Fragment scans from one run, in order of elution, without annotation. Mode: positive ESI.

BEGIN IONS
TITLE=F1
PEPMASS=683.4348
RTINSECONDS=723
133.104 46
164.953 52
227.000 75
266.018 46
269.271 51
388.009 45
391.144 48
435.317 46
439.417 44
446.387 50
487.426 46
495.387 47
583.506 46
605.500 42
621.051 47
663.823 46
670.862 41
681.583 100
END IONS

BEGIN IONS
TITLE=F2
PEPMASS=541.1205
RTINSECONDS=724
107.109 34
227.001 48
243.991 33
266.018 49
281.113 60
282.115 47
316.109 32
440.307 36
493.674 36
505.224 54
507.417 34
508.657 45
537.670 45
537.718 47
538.252 40
538.703 100
539.389 97
539.429 38
END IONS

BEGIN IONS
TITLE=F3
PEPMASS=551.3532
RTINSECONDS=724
111.067 5
227.000 4
256.319 10
284.357 7
331.249 5
481.273 5
481.367 12
482.378 6
487.425 5
505.285 6
508.656 100
509.659 32
510.663 10
520.725 4
525.369 5
548.600 7
548.684 8
549.608 5
END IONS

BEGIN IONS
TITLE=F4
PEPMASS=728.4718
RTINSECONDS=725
227.000 24
247.874 18
287.250 20
320.281 18
350.310 18
381.319 18
482.920 18
507.928 18
577.508 19
664.596 23
669.179 20
685.584 100
686.598 74
687.197 20
687.604 21
699.003 19
700.372 19
725.665 26
END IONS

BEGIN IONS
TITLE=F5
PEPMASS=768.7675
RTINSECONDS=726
203.961 17
227.000 100
295.004 24
363.002 49
431.006 37
499.011 19
567.012 33
593.521 18
635.011 47
737.635 19
746.057 17
757.682 23
763.210 17
764.679 19
765.180 18
765.878 18
766.072 43
766.696 20
END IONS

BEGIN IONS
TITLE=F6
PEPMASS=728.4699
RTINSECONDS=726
122.121 27
226.998 23
273.242 20
302.259 17
362.366 17
362.997 33
390.845 17
496.920 17
649.552 24
664.607 24
678.177 18
685.582 100
686.594 52
687.584 27
688.578 22
698.625 21
714.628 17
725.632 28
END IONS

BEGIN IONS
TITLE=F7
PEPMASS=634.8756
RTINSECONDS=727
122.100 10
158.964 41
223.814 12
226.952 82
362.924 100
364.927 23
367.724 11
379.185 10
430.913 49
431.918 15
485.292 13
498.901 22
499.917 14
569.301 19
569.341 14
598.405 12
632.452 15
632.486 13
END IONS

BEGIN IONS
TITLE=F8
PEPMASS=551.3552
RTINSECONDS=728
199.091 7
256.258 8
268.296 9
284.295 11
296.337 9
329.150 8
427.212 14
465.246 20
481.264 31
482.267 9
482.416 8
507.587 9
508.541 31
509.547 20
548.473 9
548.614 8
549.477 7
551.354 100
END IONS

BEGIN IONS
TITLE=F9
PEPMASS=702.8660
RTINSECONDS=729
158.966 48
226.952 88
317.201 12
323.216 11
362.921 22
407.265 11
430.913 100
431.005 12
498.899 23
504.337 11
528.368 11
547.352 11
584.879 11
678.040 11
699.562 11
700.394 13
700.557 17
700.744 11
END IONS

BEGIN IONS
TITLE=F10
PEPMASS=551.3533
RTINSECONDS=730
108.106 13
130.011 14
158.998 16
185.122 13
215.099 13
227.001 14
228.280 21
256.320 22
301.320 13
474.988 14
481.371 40
482.371 29
483.384 14
492.664 14
504.366 22
508.656 100
509.658 22
535.686 17
END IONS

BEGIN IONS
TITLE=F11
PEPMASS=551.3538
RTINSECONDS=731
130.045 14
195.217 12
211.132 16
227.053 13
230.219 14
266.074 18
453.377 14
466.543 16
480.745 12
481.481 30
482.483 24
492.762 18
507.806 12
508.774 100
548.599 22
548.815 14
549.602 14
549.842 18
END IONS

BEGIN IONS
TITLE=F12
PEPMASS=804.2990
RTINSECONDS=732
115.126 21
159.033 32
227.053 100
266.077 32
295.069 26
318.333 18
363.090 35
411.460 19
431.106 61
499.122 26
567.135 18
635.155 36
666.733 21
742.221 18
745.228 19
786.889 23
791.398 19
801.872 29
END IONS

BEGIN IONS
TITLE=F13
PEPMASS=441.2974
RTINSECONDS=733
122.157 20
159.035 20
171.081 20
227.054 47
266.084 19
305.031 21
339.413 20
351.870 20
371.329 20
377.264 19
406.415 24
437.429 100
438.434 90
438.657 42
438.700 39
439.440 77
439.663 22
439.704 32
END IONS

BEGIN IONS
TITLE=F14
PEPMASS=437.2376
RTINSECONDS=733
163.071 55
202.949 58
301.278 55
302.087 52
307.219 58
369.372 63
380.243 69
417.022 69
421.375 52
434.416 61
434.447 52
435.412 70
435.657 100
END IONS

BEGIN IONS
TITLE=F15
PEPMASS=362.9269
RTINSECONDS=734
108.105 5
130.020 4
130.165 5
158.860 4
158.999 61
160.003 9
171.177 7
177.021 5
225.027 5
226.930 4
227.002 100
229.008 6
290.128 5
293.273 4
361.175 5
361.225 14
361.313 11
361.337 6
END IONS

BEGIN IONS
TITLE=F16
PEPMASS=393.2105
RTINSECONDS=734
158.996 56
215.077 72
227.002 67
269.116 67
323.252 100
373.351 82
390.252 62
390.355 84
391.277 61
391.358 82
391.425 75
END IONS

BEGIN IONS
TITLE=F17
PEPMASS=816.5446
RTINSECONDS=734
208.177 58
226.999 86
363.003 62
431.010 65
432.383 60
683.594 67
728.979 62
786.110 67
786.896 60
795.726 95
798.204 69
798.721 57
804.968 74
813.761 60
813.859 86
814.743 100
814.931 62
815.004 60
END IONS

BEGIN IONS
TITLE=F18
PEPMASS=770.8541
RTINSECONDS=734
158.997 28
227.001 100
266.017 14
295.006 15
363.004 26
364.004 16
431.008 29
499.012 40
567.021 25
635.017 35
701.548 13
703.015 15
737.051 15
747.153 13
768.688 36
768.828 15
768.937 28
769.184 35
END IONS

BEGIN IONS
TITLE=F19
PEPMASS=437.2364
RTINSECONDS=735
159.003 45
169.155 49
184.930 45
227.005 46
299.193 56
353.204 45
371.242 43
374.347 100
432.474 43
433.718 62
434.373 40
434.435 50
435.057 49
435.463 52
END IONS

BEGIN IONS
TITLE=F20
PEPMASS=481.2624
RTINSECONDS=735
96.102 40
141.168 46
166.129 37
199.147 36
266.020 36
360.222 32
385.185 34
439.452 34
441.393 100
442.385 43
446.894 39
450.351 35
474.421 30
478.395 43
478.849 49
479.337 57
479.375 46
END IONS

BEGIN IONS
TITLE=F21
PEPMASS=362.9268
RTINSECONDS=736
91.003 3
149.052 3
159.000 37
160.002 3
161.005 3
199.018 3
221.204 3
227.002 100
245.215 3
265.135 3
265.209 4
277.969 4
305.214 3
321.320 3
360.187 3
361.179 3
361.226 10
361.323 3
END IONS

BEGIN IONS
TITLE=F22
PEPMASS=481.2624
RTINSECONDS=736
56.007 41
144.109 43
175.080 36
179.149 36
227.002 39
245.162 39
253.025 35
349.254 49
383.243 42
413.369 38
433.333 41
441.396 100
442.403 42
446.378 41
461.492 40
476.553 40
479.351 36
479.656 46
END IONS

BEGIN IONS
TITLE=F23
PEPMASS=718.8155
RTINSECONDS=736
135.038 59
227.004 100
294.997 49
362.999 66
431.017 58
448.004 48
468.410 54
474.075 65
570.014 48
671.625 50
684.630 52
707.223 51
707.621 49
707.838 49
714.782 50
715.617 70
716.230 54
717.024 72
END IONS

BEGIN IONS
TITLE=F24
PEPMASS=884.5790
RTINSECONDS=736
227.004 31
363.000 10
473.003 9
531.358 20
549.371 9
559.373 14
576.365 9
591.233 10
591.392 100
592.395 66
593.404 14
608.398 9
609.404 85
610.405 18
847.997 9
869.751 26
870.751 14
881.774 11
END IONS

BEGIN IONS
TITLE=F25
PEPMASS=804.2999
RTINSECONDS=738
227.049 100
363.085 25
431.101 29
499.108 19
619.484 15
620.887 13
635.154 26
674.197 16
699.776 15
719.040 14
765.074 14
768.842 13
769.932 15
780.680 16
787.130 14
791.653 15
800.856 15
801.869 13
END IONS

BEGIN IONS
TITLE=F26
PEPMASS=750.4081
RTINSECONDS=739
227.051 5
236.252 2
431.104 2
448.094 3
693.645 6
694.656 5
707.613 2
709.436 2
709.689 100
710.695 33
711.689 63
712.693 19
712.892 2
713.701 8
737.005 3
737.224 2
747.167 11
748.177 6
END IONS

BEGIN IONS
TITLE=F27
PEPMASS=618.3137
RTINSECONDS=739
191.225 7
227.048 7
315.194 100
316.200 27
317.193 47
318.201 7
333.212 49
334.216 7
335.209 20
521.451 79
522.455 35
523.454 32
524.449 12
562.502 8
564.497 7
577.540 58
578.539 34
579.539 48
END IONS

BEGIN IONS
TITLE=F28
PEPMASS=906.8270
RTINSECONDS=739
159.036 22
227.050 92
363.084 31
431.097 36
537.462 78
538.462 24
555.477 60
567.144 22
581.475 43
587.520 30
613.510 28
631.529 100
635.154 46
771.202 22
903.970 39
904.257 30
904.508 23
904.960 23
END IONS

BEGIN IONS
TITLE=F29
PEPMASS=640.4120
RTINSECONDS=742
130.021 62
208.179 65
216.140 68
230.182 90
310.276 56
363.010 83
375.299 55
409.346 69
437.964 55
475.414 74
510.689 57
513.381 68
569.438 68
604.523 56
612.457 56
627.968 57
637.543 100
638.540 96
END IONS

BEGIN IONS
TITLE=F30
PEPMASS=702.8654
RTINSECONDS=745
147.164 10
159.014 35
227.020 53
289.186 27
295.033 14
345.264 20
346.265 10
348.186 13
361.247 20
363.040 39
364.041 11
431.045 100
499.053 20
567.069 11
635.065 11
637.589 10
689.930 9
700.602 10
END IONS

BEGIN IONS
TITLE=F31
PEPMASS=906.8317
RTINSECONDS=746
227.051 91
363.087 50
431.100 54
470.134 15
537.465 23
555.484 16
587.523 22
613.508 18
631.533 100
632.533 62
633.534 24
635.154 23
771.195 43
878.709 17
903.964 27
904.253 38
904.516 20
904.972 37
END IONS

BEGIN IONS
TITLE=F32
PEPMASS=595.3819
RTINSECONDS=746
170.138 43
200.189 35
227.050 73
253.191 39
295.066 40
363.090 100
393.112 41
510.521 35
520.807 35
521.808 35
525.520 98
526.514 54
531.719 35
586.155 51
592.147 34
592.597 41
592.680 46
593.635 34
END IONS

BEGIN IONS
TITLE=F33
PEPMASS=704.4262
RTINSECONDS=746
147.180 19
159.036 28
175.208 18
227.051 75
289.227 38
295.065 15
345.317 21
361.290 23
362.304 15
363.083 52
401.394 14
431.104 100
432.105 26
495.486 18
499.125 39
567.139 21
663.758 14
701.697 15
END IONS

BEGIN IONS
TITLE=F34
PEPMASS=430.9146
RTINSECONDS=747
142.862 6
149.084 4
159.034 18
160.039 5
161.035 6
213.847 4
227.051 100
228.054 9
241.068 5
245.209 5
292.690 5
361.281 6
363.083 8
363.317 5
387.143 5
393.317 5
415.443 4
429.356 5
END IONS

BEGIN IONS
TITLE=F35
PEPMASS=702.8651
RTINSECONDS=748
147.182 12
159.035 24
227.051 73
266.094 10
289.224 19
305.213 11
345.313 26
346.315 10
348.233 10
363.084 26
401.395 14
417.390 11
431.103 100
499.121 35
567.138 22
635.150 15
637.691 11
700.945 10
END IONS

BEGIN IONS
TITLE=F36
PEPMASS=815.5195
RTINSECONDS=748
150.191 46
227.056 81
295.068 55
351.051 50
360.059 51
363.089 59
455.403 46
519.548 48
541.115 60
611.228 60
748.068 53
751.584 58
759.880 46
780.387 53
780.637 50
800.124 46
813.121 100
813.176 57
END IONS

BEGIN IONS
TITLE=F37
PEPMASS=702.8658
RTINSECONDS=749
159.034 44
227.053 85
257.073 9
264.311 8
289.221 8
295.064 9
305.224 8
345.313 21
348.240 9
361.290 8
363.085 19
431.105 100
432.110 12
499.122 28
567.138 10
645.655 14
683.919 9
700.269 10
END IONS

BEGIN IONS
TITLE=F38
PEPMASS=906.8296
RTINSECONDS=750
159.038 26
227.052 97
295.061 43
363.087 93
431.103 100
499.119 32
537.463 24
555.476 24
567.140 29
631.529 90
632.530 45
635.159 27
703.167 46
771.180 70
839.216 39
903.955 50
904.511 40
904.996 34
END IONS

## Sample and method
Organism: Cyanobacteria
Instrument: maXis
Preparation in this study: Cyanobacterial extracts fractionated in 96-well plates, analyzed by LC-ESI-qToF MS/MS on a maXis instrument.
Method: LC-ESI-qToF MS/MS, maXis
Title: Cyanobacteria
Accession: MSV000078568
